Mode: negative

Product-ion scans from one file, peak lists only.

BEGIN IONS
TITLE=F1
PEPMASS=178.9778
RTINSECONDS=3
134.988 999
178.978 271
END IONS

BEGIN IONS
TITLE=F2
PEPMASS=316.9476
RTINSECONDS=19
316.948 999
END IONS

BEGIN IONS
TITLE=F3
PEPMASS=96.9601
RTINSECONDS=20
78.959 230
79.957 39
96.960 999
END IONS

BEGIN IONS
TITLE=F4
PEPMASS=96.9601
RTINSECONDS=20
96.960 999
END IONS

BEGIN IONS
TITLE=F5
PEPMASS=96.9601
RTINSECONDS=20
78.959 28
79.957 46
96.960 999
END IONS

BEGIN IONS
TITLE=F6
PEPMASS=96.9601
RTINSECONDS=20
78.959 496
96.960 999
END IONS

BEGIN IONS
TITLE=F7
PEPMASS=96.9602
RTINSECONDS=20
78.959 33
79.957 41
96.960 999
END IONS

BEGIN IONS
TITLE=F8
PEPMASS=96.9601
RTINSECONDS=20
78.959 43
79.957 41
96.960 999
END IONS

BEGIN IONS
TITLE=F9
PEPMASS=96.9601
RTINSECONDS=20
78.959 479
96.960 999
END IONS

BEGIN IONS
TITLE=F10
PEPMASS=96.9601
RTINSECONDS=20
78.959 452
96.960 999
END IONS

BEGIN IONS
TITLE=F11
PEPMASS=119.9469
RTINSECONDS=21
92.928 389
94.925 299
96.922 50
119.947 999
END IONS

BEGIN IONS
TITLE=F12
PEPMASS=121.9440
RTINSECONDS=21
119.947 999
121.944 342
END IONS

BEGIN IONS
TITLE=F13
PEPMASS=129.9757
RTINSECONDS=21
126.980 24
129.976 999
END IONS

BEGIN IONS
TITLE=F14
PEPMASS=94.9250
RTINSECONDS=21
92.928 999
94.925 636
END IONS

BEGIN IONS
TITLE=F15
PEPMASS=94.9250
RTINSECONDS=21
79.957 180
94.925 999
END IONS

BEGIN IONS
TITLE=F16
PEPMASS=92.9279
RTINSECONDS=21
92.928 999
END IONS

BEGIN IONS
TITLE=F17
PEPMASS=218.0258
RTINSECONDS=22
147.066 18
150.056 12
151.061 685
152.064 32
168.034 999
169.037 44
170.029 44
197.067 214
198.070 13
218.026 142
END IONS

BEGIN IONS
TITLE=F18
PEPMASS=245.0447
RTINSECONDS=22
61.988 999
168.034 34
245.044 33
END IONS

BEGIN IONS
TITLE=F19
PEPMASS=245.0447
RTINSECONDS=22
151.061 633
152.064 34
168.034 565
169.037 24
170.029 27
179.056 81
181.947 77
197.067 198
217.048 999
218.026 97
218.052 65
219.045 332
220.023 32
245.045 269
END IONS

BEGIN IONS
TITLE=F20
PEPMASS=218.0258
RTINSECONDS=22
133.015 145
133.051 123
168.034 999
END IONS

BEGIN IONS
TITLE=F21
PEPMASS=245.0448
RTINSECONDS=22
61.988 999
168.033 39
245.044 28
END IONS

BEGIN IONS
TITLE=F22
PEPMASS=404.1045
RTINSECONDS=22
61.988 999
404.105 64
END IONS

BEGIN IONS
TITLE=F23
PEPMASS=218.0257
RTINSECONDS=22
133.014 189
168.034 999
END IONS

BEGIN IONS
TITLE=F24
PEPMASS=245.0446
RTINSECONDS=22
61.988 999
168.034 37
245.044 34
END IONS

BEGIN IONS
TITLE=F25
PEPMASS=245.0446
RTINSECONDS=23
61.988 999
168.034 28
END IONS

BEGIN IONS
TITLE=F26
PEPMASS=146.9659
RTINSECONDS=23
59.014 89
61.988 999
END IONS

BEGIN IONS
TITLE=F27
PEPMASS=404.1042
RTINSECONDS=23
61.988 999
404.104 86
END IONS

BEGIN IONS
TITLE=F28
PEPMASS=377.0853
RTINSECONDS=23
341.109 54
377.086 999
END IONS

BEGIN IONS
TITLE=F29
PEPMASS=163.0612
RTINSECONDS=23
119.050 999
163.061 532
END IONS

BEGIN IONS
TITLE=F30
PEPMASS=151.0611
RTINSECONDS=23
147.066 22
151.061 999
END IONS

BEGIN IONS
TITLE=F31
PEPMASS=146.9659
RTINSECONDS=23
119.947 244
121.944 83
146.966 999
END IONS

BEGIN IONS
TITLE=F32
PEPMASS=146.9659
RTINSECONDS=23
61.988 999
END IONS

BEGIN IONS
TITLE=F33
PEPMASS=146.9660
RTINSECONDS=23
61.988 999
146.966 11
END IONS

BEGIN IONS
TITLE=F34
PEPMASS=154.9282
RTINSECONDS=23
154.928 999
END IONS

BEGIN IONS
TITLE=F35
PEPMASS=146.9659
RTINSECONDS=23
61.988 999
146.967 10
END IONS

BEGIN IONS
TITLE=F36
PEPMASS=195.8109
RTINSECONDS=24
110.976 72
160.842 897
195.811 999
END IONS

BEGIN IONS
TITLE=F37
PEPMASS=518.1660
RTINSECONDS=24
518.166 999
END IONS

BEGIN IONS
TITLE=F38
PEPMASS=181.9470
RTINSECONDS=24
96.970 999
181.947 274
END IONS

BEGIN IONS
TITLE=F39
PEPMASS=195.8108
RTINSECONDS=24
110.976 46
160.842 932
195.811 999
END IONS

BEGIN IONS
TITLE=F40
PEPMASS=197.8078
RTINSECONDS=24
195.811 758
197.808 999
END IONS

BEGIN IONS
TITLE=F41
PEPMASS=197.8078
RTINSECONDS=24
61.988 55
160.842 241
162.839 642
197.808 999
END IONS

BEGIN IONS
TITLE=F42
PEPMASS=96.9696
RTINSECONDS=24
78.959 999
79.957 28
96.969 145
END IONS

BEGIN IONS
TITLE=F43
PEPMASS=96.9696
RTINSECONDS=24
78.959 999
79.957 64
END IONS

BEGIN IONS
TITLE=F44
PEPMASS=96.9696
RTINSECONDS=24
78.959 999
79.957 36
96.970 146
END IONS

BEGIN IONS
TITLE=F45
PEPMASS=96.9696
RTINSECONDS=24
78.959 999
79.957 76
END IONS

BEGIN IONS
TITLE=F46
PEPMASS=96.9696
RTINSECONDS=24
78.959 999
79.957 85
END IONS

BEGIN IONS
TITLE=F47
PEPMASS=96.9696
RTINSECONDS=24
78.959 999
END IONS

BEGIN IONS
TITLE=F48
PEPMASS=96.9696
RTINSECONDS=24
78.959 999
END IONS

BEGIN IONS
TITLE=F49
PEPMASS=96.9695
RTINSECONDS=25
96.970 999
END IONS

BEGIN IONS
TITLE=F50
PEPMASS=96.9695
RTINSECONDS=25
78.959 999
79.957 35
96.969 151
END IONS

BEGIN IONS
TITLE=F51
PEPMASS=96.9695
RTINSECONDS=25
78.959 999
79.957 44
END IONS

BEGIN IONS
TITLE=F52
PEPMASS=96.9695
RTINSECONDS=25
78.959 999
79.957 150
END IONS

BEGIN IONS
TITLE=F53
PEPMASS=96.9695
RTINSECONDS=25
78.959 999
79.957 65
END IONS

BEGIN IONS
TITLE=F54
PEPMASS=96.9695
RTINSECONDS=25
78.959 999
79.957 73
END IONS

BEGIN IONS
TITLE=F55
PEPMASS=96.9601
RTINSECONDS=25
78.959 120
79.957 42
96.960 999
END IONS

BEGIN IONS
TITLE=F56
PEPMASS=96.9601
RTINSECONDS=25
78.959 329
96.960 999
END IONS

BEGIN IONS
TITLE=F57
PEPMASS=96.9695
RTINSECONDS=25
78.959 999
79.957 47
END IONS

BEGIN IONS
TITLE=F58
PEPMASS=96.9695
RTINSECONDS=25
78.959 999
79.957 30
96.969 145
END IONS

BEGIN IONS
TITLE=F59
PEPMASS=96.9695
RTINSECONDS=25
78.959 999
79.957 30
96.970 146
END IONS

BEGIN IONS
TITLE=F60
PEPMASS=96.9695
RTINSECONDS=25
78.959 999
END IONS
